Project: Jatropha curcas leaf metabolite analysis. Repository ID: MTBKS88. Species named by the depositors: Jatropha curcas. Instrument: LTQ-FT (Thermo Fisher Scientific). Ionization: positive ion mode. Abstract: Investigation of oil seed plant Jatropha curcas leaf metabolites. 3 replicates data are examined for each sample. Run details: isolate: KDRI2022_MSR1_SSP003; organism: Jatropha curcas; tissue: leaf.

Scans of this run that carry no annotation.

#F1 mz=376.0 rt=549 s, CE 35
308.0;100.0

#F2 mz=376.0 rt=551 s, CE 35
308.0;100.0

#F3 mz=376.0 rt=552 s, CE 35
308.0;100.0

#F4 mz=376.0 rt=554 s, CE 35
308.0;100.0

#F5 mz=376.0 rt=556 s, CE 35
308.0;100.0

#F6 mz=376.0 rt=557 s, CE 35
308.0;100.0

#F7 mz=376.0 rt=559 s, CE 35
308.0;100.0

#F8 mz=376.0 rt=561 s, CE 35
308.0;100.0

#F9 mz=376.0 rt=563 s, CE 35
308.0;100.0

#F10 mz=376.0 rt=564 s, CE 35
308.0;100.0

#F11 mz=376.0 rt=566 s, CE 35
308.0;100.0

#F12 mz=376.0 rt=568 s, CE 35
308.0;100.0

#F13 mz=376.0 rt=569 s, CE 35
308.0;100.0

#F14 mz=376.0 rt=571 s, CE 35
308.0;100.0

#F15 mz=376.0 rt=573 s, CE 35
308.0;100.0

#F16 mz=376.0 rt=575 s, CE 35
308.0;100.0

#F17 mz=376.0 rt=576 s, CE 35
307.9;100.0

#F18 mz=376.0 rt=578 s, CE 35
308.0;100.0

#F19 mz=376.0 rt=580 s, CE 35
308.0;100.0

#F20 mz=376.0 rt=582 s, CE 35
308.0;100.0

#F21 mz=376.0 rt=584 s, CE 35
308.0;100.0

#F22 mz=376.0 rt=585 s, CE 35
308.0;100.0

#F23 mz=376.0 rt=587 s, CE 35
308.0;100.0

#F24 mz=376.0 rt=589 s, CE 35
308.0;100.0

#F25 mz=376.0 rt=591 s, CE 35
308.0;100.0

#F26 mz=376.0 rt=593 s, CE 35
308.0;100.0

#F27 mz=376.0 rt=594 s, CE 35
307.9;100.0

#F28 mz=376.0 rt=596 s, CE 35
308.0;100.0

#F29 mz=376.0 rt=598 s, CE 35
308.0;100.0

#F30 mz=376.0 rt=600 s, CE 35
308.0;100.0

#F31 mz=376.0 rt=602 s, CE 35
308.0;100.0

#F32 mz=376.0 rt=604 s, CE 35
308.0;100.0

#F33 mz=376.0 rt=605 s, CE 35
308.0;100.0

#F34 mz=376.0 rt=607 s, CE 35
308.0;100.0

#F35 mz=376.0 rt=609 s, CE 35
308.0;100.0

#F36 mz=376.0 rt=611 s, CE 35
308.0;100.0

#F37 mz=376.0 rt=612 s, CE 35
308.0;100.0

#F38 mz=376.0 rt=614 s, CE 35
308.0;100.0

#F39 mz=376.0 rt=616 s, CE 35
308.0;100.0

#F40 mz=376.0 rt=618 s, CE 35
308.0;100.0

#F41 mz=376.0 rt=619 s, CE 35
308.0;100.0

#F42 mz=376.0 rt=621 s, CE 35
308.0;100.0

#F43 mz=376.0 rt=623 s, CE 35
308.0;100.0

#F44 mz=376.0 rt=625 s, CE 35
308.0;100.0

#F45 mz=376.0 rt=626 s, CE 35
308.0;100.0

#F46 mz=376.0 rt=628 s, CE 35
308.0;100.0

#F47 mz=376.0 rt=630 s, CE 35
308.0;100.0

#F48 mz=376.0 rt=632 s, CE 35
308.0;100.0

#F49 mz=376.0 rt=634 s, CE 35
308.0;100.0

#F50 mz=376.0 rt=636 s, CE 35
308.0;100.0

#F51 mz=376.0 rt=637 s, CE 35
308.0;100.0
